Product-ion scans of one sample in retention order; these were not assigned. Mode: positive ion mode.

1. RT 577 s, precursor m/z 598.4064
149.135: 112,
159.123: 119,
167.147: 108,
200.951: 102,
239.138: 97,
254.076: 97,
342.662: 102,
367.786: 106,
379.306: 99,
409.236: 104,
447.355: 110,
489.774: 117,
595.331: 188,
595.388: 345,
595.506: 99,
596.383: 233,
596.468: 99,
598.398: 1000

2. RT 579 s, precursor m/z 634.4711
158.964: 145,
430.910: 118,
472.227: 107,
473.228: 130,
474.231: 115,
485.234: 117,
503.237: 141,
522.287: 103,
532.240: 113,
549.288: 177,
559.270: 1000,
560.271: 228,
587.264: 191,
598.385: 105,
605.293: 137,
619.290: 311,
620.298: 188,
634.462: 261

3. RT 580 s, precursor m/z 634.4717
226.946: 145,
421.237: 159,
422.246: 196,
473.235: 167,
477.225: 139,
485.222: 133,
486.197: 151,
486.256: 161,
503.250: 204,
515.250: 161,
517.226: 139,
559.267: 1000,
560.271: 274,
587.267: 490,
588.264: 210,
619.287: 458,
620.301: 312,
634.465: 270

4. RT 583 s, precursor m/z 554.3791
177.105: 54,
199.164: 51,
283.175: 73,
417.746: 64,
450.834: 64,
456.727: 60,
492.752: 53,
505.245: 57,
542.895: 53,
543.331: 57,
543.879: 72,
551.344: 269,
551.388: 199,
551.830: 66,
551.897: 84,
552.383: 209,
552.480: 65,
554.372: 1000

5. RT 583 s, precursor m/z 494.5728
134.073: 415,
177.089: 315,
185.029: 415,
189.003: 315,
225.145: 323,
226.949: 1000,
256.974: 339,
303.120: 323,
305.254: 331,
310.121: 323,
322.241: 346,
335.326: 354,
362.875: 369,
370.156: 408,
452.344: 385,
453.793: 369,
491.314: 377,
492.554: 854

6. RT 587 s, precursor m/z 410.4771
71.037: 771,
97.102: 595,
123.118: 730,
171.123: 879,
171.159: 581,
204.067: 649,
229.201: 744,
246.035: 608,
252.182: 690,
264.183: 581,
307.250: 608,
333.275: 973,
343.650: 595,
368.222: 811,
389.196: 622,
391.322: 852,
393.342: 1000,
406.331: 608

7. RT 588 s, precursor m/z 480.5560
99.083: 367,
109.066: 414,
226.950: 344,
233.153: 367,
239.234: 328,
242.288: 352,
289.171: 344,
308.340: 336,
322.345: 430,
363.258: 383,
389.192: 336,
400.247: 352,
415.282: 711,
418.305: 383,
473.289: 344,
477.325: 539,
477.520: 398,
478.364: 1000

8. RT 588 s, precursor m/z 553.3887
133.084: 82,
133.111: 90,
145.015: 98,
227.130: 96,
255.913: 94,
256.260: 112,
265.138: 167,
312.298: 100,
320.696: 114,
355.190: 88,
430.031: 92,
471.398: 84,
479.335: 86,
543.880: 98,
551.345: 271,
551.396: 184,
551.623: 102,
553.381: 1000

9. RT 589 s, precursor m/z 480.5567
92.860: 709,
158.966: 725,
173.128: 709,
182.106: 661,
185.048: 645,
192.013: 1000,
211.948: 613,
213.025: 725,
242.282: 613,
268.128: 725,
286.056: 709,
408.186: 709,
428.275: 661,
433.170: 613,
459.390: 839,
463.357: 693,
477.441: 839,
478.381: 774

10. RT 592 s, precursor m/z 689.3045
415.237: 172,
421.237: 217,
485.432: 160,
498.206: 381,
503.250: 362,
504.233: 187,
543.263: 163,
549.282: 1000,
550.283: 556,
571.275: 635,
587.258: 211,
599.266: 193,
616.255: 341,
618.264: 163,
646.299: 175,
686.468: 175,
687.382: 196,
687.477: 580

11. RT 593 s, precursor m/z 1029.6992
106.956: 864,
167.101: 797,
181.124: 1000,
213.132: 779,
329.198: 813,
373.218: 813,
419.323: 898,
500.277: 797,
544.853: 898,
562.409: 763,
617.883: 797,
618.447: 882,
629.344: 831,
665.405: 797,
699.451: 763,
730.297: 932,
947.786: 763,
1027.654: 932

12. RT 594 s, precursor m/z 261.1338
219.098: 51,
237.102: 50,
244.175: 72,
259.115: 54,
259.171: 73,
259.291: 112,
261.131: 1000

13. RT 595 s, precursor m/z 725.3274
523.243: 401,
536.238: 497,
545.247: 384,
561.253: 825,
592.814: 531,
607.293: 915,
608.291: 695,
624.291: 1000,
634.278: 509,
652.304: 469,
707.310: 938,
707.471: 441,
708.306: 599,
709.323: 424,
721.471: 780,
722.461: 418,
723.464: 604,
723.502: 542

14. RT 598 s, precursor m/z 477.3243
105.066: 216,
113.059: 199,
191.077: 239,
203.143: 216,
217.084: 233,
235.047: 205,
242.281: 210,
366.989: 239,
369.142: 267,
415.010: 284,
433.314: 273,
437.275: 472,
443.327: 227,
444.799: 205,
462.436: 227,
474.302: 330,
475.310: 415,
477.319: 1000

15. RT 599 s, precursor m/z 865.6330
155.801: 481,
160.003: 500,
184.069: 441,
224.009: 441,
225.050: 490,
226.951: 1000,
283.178: 441,
325.206: 520,
355.238: 461,
372.891: 431,
465.188: 431,
481.550: 441,
517.246: 638,
607.459: 608,
701.411: 441,
768.607: 539,
829.634: 500,
862.543: 569

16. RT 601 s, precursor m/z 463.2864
90.977: 383,
107.049: 436,
119.088: 383,
135.126: 447,
155.077: 606,
221.076: 404,
226.950: 404,
242.284: 553,
258.959: 309,
291.165: 404,
303.300: 394,
378.067: 532,
393.198: 319,
417.300: 383,
445.360: 436,
447.372: 542,
461.320: 447,
463.292: 1000

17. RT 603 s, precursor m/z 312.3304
116.110: 65,
208.926: 61,
219.207: 51,
221.046: 54,
231.851: 89,
272.175: 68,
272.296: 68,
292.191: 62,
297.158: 61,
312.327: 1000

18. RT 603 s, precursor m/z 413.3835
121.099: 163,
145.102: 293,
159.117: 467,
161.131: 176,
171.004: 126,
173.131: 221,
187.144: 167,
215.177: 161,
233.194: 131,
255.207: 156,
273.224: 173,
287.269: 143,
395.367: 1000,
396.371: 265,
410.470: 306,
411.363: 214,
411.468: 248,
413.379: 711

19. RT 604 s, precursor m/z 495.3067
115.115: 13,
187.144: 13,
222.947: 15,
226.953: 26,
247.906: 12,
320.728: 11,
360.326: 22,
377.301: 15,
395.167: 16,
414.266: 24,
433.331: 12,
451.794: 15,
457.349: 11,
457.395: 12,
489.801: 11,
493.380: 24,
493.556: 12,
495.299: 1000

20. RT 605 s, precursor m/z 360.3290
158.964: 1000,
226.949: 630,
261.158: 210,
282.124: 200,
358.223: 185

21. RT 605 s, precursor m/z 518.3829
165.052: 67,
249.069: 150,
250.069: 125,
265.109: 71,
305.127: 355,
306.137: 196,
346.119: 73,
361.192: 752,
362.197: 305,
365.306: 83,
417.259: 176,
418.254: 154,
473.319: 1000,
473.683: 84,
474.318: 354,
475.325: 119,
505.885: 76,
515.365: 96

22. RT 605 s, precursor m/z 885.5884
157.103: 33,
199.119: 35,
237.102: 33,
257.245: 31,
263.165: 30,
301.142: 66,
393.203: 33,
413.267: 335,
414.266: 105,
418.178: 32,
453.369: 32,
494.570: 96,
495.298: 1000,
496.303: 459,
497.307: 114,
498.307: 49,
881.541: 36,
885.580: 62

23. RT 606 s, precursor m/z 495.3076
105.069: 290,
158.963: 469,
224.203: 315,
226.946: 1000,
301.279: 284,
415.274: 352,
425.229: 296,
429.298: 303,
435.364: 284,
453.365: 296,
453.788: 321,
457.694: 303,
469.357: 284,
477.341: 358,
493.236: 438,
493.356: 383,
493.561: 624,
493.766: 290

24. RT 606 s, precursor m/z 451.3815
99.044: 44,
141.056: 62,
161.130: 52,
187.171: 60,
204.234: 41,
218.927: 46,
231.137: 40,
251.074: 39,
297.018: 51,
338.338: 45,
340.345: 43,
407.286: 61,
413.264: 206,
413.325: 50,
414.331: 61,
445.732: 49,
449.285: 46,
451.376: 1000

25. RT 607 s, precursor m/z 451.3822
96.081: 20,
114.092: 19,
169.093: 19,
226.261: 21,
231.218: 20,
254.143: 20,
264.086: 19,
369.322: 18,
387.690: 19,
394.230: 24,
407.330: 19,
413.265: 80,
432.226: 21,
448.244: 19,
448.339: 26,
449.290: 31,
449.357: 33,
451.376: 1000

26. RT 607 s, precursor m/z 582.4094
113.097: 78,
176.105: 121,
214.157: 81,
226.946: 71,
228.963: 71,
240.899: 81,
250.142: 81,
263.127: 71,
352.353: 76,
362.928: 73,
492.553: 76,
548.390: 86,
565.467: 86,
574.381: 76,
579.358: 162,
579.934: 84,
580.420: 100,
582.404: 1000

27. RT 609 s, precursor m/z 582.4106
101.112: 511,
115.104: 533,
121.101: 554,
191.176: 663,
214.156: 663,
243.172: 554,
254.285: 511,
303.255: 533,
330.135: 609,
347.253: 554,
355.186: 489,
447.915: 511,
532.502: 489,
543.401: 489,
564.461: 761,
565.461: 533,
579.359: 1000,
579.501: 478

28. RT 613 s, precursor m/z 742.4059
158.962: 533,
159.080: 523,
189.131: 486,
226.947: 580,
241.210: 523,
307.201: 533,
333.938: 514,
446.311: 505,
474.930: 701,
556.249: 654,
567.399: 505,
604.460: 580,
624.335: 570,
650.302: 683,
653.333: 794,
697.345: 551,
739.384: 813,
739.475: 1000

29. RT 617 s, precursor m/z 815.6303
129.069: 95,
133.099: 102,
158.967: 93,
160.081: 99,
175.148: 93,
226.952: 247,
241.078: 97,
256.100: 102,
327.114: 110,
335.122: 91,
341.215: 95,
359.218: 101,
432.010: 93,
540.912: 137,
728.894: 104,
774.279: 95,
813.535: 129,
815.619: 1000

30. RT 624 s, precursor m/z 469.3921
141.123: 43,
148.050: 48,
177.110: 57,
192.099: 55,
303.106: 44,
306.895: 44,
369.261: 51,
393.369: 50,
401.798: 56,
408.066: 50,
428.283: 50,
466.316: 51,
466.533: 170,
466.812: 48,
467.303: 50,
467.371: 48,
467.535: 154,
469.386: 1000

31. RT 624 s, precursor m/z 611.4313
135.116: 120,
161.138: 105,
200.954: 195,
239.117: 120,
270.971: 157,
279.047: 120,
326.108: 135,
407.110: 122,
429.380: 117,
430.928: 132,
471.792: 140,
517.903: 175,
608.365: 137,
608.400: 135,
608.535: 132,
609.085: 122,
609.395: 172,
611.423: 1000

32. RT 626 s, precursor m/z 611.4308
127.107: 67,
133.100: 77,
158.970: 62,
242.124: 67,
249.138: 74,
252.875: 72,
359.249: 86,
371.156: 69,
435.376: 69,
514.358: 79,
556.365: 70,
569.430: 79,
600.933: 64,
604.006: 69,
609.444: 66,
609.495: 64,
609.797: 86,
611.423: 1000

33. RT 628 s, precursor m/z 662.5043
226.956: 295,
273.206: 108,
300.226: 91,
320.865: 124,
327.230: 126,
362.932: 133,
388.837: 172,
425.359: 118,
430.916: 181,
456.837: 154,
523.447: 99,
619.427: 93,
626.461: 109,
644.490: 96,
659.377: 158,
659.489: 184,
660.537: 106,
662.496: 1000

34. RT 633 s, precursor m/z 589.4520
133.086: 45,
173.080: 39,
199.097: 39,
226.950: 52,
252.873: 47,
263.139: 40,
302.248: 45,
331.183: 47,
388.848: 56,
389.843: 56,
418.980: 38,
499.371: 44,
517.168: 44,
565.286: 42,
586.366: 50,
586.432: 39,
587.420: 135,
589.443: 1000

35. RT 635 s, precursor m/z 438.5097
165.133: 677,
184.983: 692,
228.090: 739,
238.895: 692,
253.866: 646,
256.260: 754,
265.070: 723,
286.308: 769,
295.158: 692,
304.914: 1000,
305.174: 739,
321.873: 785,
330.131: 661,
347.145: 938,
369.220: 754,
385.357: 661,
406.206: 785,
423.686: 661

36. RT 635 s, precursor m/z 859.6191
123.043: 76,
144.897: 75,
147.085: 69,
203.109: 75,
226.954: 136,
277.092: 67,
315.148: 79,
359.818: 75,
403.055: 67,
438.495: 111,
441.296: 1000,
442.298: 433,
443.305: 84,
450.897: 70,
456.136: 69,
465.832: 75,
578.181: 69,
797.561: 76

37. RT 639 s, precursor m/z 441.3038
145.101: 8,
226.955: 11,
276.119: 7,
306.895: 8,
438.242: 12,
438.503: 341,
439.142: 9,
439.375: 19,
439.506: 211,
441.298: 1000

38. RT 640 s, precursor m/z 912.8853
127.044: 87,
226.949: 107,
288.917: 67,
294.960: 85,
363.186: 67,
375.124: 67,
421.230: 87,
441.301: 70,
456.285: 70,
494.565: 1000,
495.572: 365,
498.899: 93,
535.418: 68,
556.863: 75,
591.404: 67,
692.909: 81,
834.532: 67,
909.654: 109

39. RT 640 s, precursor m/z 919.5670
209.023: 449,
226.952: 1000,
287.164: 578,
442.304: 826,
444.300: 440,
455.278: 523,
494.574: 670,
533.267: 440,
547.230: 670,
582.237: 477,
587.283: 542,
619.294: 431,
641.257: 1000,
704.900: 468,
821.492: 449,
915.492: 422,
916.601: 504,
917.535: 514

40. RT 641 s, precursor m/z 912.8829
226.955: 224,
247.201: 123,
265.961: 93,
271.108: 101,
325.059: 99,
411.393: 93,
413.094: 109,
430.920: 138,
481.568: 99,
494.561: 1000,
495.313: 107,
495.566: 286,
496.568: 121,
497.570: 121,
542.380: 107,
567.290: 99,
641.268: 97,
909.818: 111

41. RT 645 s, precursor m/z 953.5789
226.951: 1000,
362.932: 469,
430.918: 657,
511.265: 571,
537.238: 400,
569.270: 874,
570.237: 429,
598.279: 417,
612.291: 560,
613.289: 605,
625.233: 429,
625.266: 537,
639.259: 566,
643.256: 588,
656.266: 560,
686.286: 423,
936.556: 491,
951.554: 469

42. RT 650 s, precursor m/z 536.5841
158.969: 148,
200.950: 113,
215.112: 124,
255.087: 359,
256.096: 145,
265.967: 201,
282.308: 113,
284.297: 214,
287.295: 145,
289.130: 135,
352.815: 121,
438.503: 124,
468.796: 145,
469.796: 127,
493.379: 113,
533.385: 1000,
534.276: 124,
534.381: 348

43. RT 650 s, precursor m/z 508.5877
117.068: 368,
129.991: 479,
169.093: 333,
171.060: 385,
216.929: 453,
226.949: 624,
270.314: 333,
314.687: 453,
335.938: 402,
339.211: 350,
422.221: 487,
437.175: 342,
441.293: 1000,
442.288: 350,
442.874: 376,
490.448: 350,
504.582: 479,
506.421: 402

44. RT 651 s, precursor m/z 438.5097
214.254: 8,
226.955: 5,
371.157: 10,
438.503: 1000

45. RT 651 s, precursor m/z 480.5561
158.961: 62,
167.038: 75,
209.158: 47,
221.111: 51,
243.954: 59,
270.306: 57,
306.894: 52,
343.115: 65,
369.789: 62,
378.183: 48,
388.176: 47,
414.272: 48,
427.381: 59,
436.344: 55,
441.291: 78,
442.293: 47,
478.429: 67,
480.549: 1000

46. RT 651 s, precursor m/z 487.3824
216.922: 523,
218.921: 739,
221.080: 523,
226.945: 591,
229.114: 477,
231.132: 1000,
234.145: 443,
257.105: 568,
306.891: 455,
310.847: 602,
329.195: 455,
352.789: 477,
374.789: 489,
422.360: 455,
438.317: 568,
485.286: 1000,
485.337: 716,
485.795: 534

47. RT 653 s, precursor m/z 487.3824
172.116: 46,
200.957: 45,
228.957: 30,
231.137: 85,
232.144: 35,
258.220: 29,
284.811: 36,
395.725: 29,
404.447: 30,
431.390: 30,
456.213: 42,
473.488: 30,
484.258: 29,
484.345: 35,
485.293: 161,
485.353: 68,
485.791: 97,
487.376: 1000

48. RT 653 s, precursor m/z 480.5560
135.114: 51,
144.129: 44,
153.095: 41,
155.074: 46,
159.148: 44,
242.285: 44,
243.268: 41,
269.195: 54,
269.875: 41,
344.998: 42,
385.260: 45,
437.147: 44,
441.297: 139,
442.164: 47,
442.286: 80,
477.389: 53,
478.454: 42,
480.551: 1000

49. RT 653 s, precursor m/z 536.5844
128.956: 85,
226.953: 224,
247.170: 102,
261.122: 91,
265.967: 108,
281.142: 101,
284.291: 83,
289.171: 80,
329.119: 83,
352.795: 85,
369.295: 78,
458.933: 78,
471.789: 118,
483.540: 82,
492.545: 80,
495.296: 82,
533.388: 116,
536.577: 1000

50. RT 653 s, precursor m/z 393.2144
142.117: 87,
156.984: 71,
158.959: 78,
184.896: 71,
189.011: 67,
217.120: 65,
226.954: 110,
243.842: 78,
254.885: 64,
329.242: 76,
352.808: 80,
390.300: 69,
391.163: 71,
391.256: 65,
393.209: 1000

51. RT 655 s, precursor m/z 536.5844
129.991: 333,
236.869: 318,
243.119: 439,
265.965: 561,
284.294: 515,
285.292: 553,
309.081: 348,
336.818: 356,
363.160: 348,
364.804: 341,
365.268: 379,
386.245: 348,
455.303: 553,
457.340: 371,
483.544: 333,
532.851: 333,
533.380: 1000,
534.395: 750

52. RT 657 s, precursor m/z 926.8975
171.110: 84,
226.951: 118,
390.367: 84,
395.254: 75,
494.566: 1000,
495.567: 543,
496.573: 120,
499.935: 79,
511.315: 81,
530.831: 81,
613.257: 81,
692.840: 79,
859.571: 90,
922.014: 151,
922.996: 162,
923.038: 198,
924.002: 78,
924.049: 90

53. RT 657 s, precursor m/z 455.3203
158.957: 42,
167.106: 41,
184.892: 64,
201.917: 44,
233.059: 39,
253.081: 43,
275.147: 39,
289.086: 46,
329.166: 41,
352.280: 45,
365.005: 44,
372.807: 43,
413.377: 44,
437.155: 49,
452.517: 47,
453.231: 66,
453.441: 48,
455.313: 1000

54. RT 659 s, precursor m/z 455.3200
97.104: 472,
218.909: 510,
228.948: 491,
252.879: 925,
278.771: 481,
294.953: 472,
315.171: 462,
318.874: 519,
320.866: 651,
332.119: 481,
348.177: 462,
352.106: 481,
401.299: 623,
452.291: 462,
452.513: 906,
453.209: 1000,
453.528: 982,
453.791: 481

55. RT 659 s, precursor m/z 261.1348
112.081: 1000,
124.043: 925,
134.836: 868,
215.142: 887,
220.109: 925,
258.102: 774,
259.106: 717,
259.142: 679,
259.167: 717,
259.215: 868

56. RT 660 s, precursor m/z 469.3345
129.984: 59,
200.952: 73,
203.030: 502,
227.184: 60,
259.116: 71,
265.964: 200,
266.966: 96,
272.076: 59,
280.075: 63,
333.150: 69,
336.923: 71,
445.955: 67,
466.533: 361,
466.815: 126,
467.253: 84,
467.346: 63,
467.544: 176,
469.329: 1000

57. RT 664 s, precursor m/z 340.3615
121.101: 827,
130.122: 980,
172.119: 750,
208.126: 731,
235.245: 866,
237.255: 846,
263.113: 846,
269.208: 1000,
288.220: 750,
338.339: 711

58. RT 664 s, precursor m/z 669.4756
158.960: 235,
224.110: 251,
226.950: 1000,
227.958: 257,
235.129: 235,
267.073: 241,
294.948: 300,
362.926: 775,
401.941: 257,
430.913: 406,
441.342: 257,
498.888: 417,
533.057: 257,
536.790: 241,
573.569: 246,
594.510: 267,
667.406: 829,
667.445: 508

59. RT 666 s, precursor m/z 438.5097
177.161: 6,
214.254: 6,
215.249: 6,
240.266: 11,
242.055: 6,
242.285: 8,
245.115: 6,
250.951: 6,
286.307: 6,
287.161: 7,
371.158: 10,
372.169: 8,
435.285: 10,
435.345: 12,
436.091: 6,
436.285: 6,
436.354: 10,
438.503: 1000

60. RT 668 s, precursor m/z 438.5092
214.109: 21,
214.249: 24,
216.917: 18,
234.038: 20,
242.285: 34,
243.125: 16,
252.888: 21,
253.179: 18,
287.340: 19,
354.114: 17,
367.119: 15,
371.164: 17,
373.165: 19,
379.229: 19,
405.412: 16,
423.117: 17,
435.102: 19,
438.503: 1000

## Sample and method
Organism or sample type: Cyanobacteria
MS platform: maXis
Preparation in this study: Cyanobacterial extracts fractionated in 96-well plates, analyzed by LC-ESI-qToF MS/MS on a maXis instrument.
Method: LC-ESI-qToF MS/MS, maXis
Title: Cyanobacteria
Repository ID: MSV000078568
